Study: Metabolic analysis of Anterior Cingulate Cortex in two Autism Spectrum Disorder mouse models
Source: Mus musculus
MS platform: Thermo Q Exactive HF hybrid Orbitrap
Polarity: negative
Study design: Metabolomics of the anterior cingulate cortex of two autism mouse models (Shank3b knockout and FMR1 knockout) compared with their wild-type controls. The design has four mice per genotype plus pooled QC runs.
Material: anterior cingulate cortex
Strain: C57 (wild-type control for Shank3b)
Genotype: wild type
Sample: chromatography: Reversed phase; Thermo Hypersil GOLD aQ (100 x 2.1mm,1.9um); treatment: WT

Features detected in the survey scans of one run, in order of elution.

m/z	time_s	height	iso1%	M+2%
562.315	890	2.7e5	-	-
554.517	890	7.2e5	-	-
257.670	890	6.5e5	-	-
883.626	890	5.2e5	-	-
359.265	890	4.8e5	-	-
130.018	890	3.9e5	-	-
256.257	890	1.2e6	-	-
881.624	890	1.2e6	-	-
544.466	890	1.2e6	-	-
256.212	890	1.1e6	-	-
256.316	890	1.0e6	-	-
389.251	890	7.4e5	-	-
1063.816	890	7.3e5	45	-
358.298	890	6.7e5	-	-
635.456	890	4.7e5	-	-
620.358	890	3.5e5	-	-
179.108	891	4.2e5	-	-
882.626	891	1.2e6	-	-
1013.799	891	6.5e5	-	-
433.333	891	5.1e5	-	-
105.018	891	4.8e5	-	-
552.332	892	5.5e5	-	-
919.487	892	6.4e5	-	-
559.472	892	5.6e5	-	-
537.490	892	4.9e5	-	-
343.141	892	4.3e5	-	-
790.561	892	4.0e5	-	-
293.249	893	1.1e6	-	-
930.498	893	3.9e5	-	-
383.211	893	3.1e5	-	-
868.600	893	3.0e5	-	-
325.276	894	5.9e5	-	-
801.437	894	3.5e5	-	-
145.091	894	2.9e5	-	-
435.134	894	2.2e5	-	-
596.358	895	1.1e6	-	-
566.347	895	7.3e5	-	-
636.353	895	4.3e5	-	-
715.368	895	3.0e5	-	-
401.290	896	7.6e5	-	-
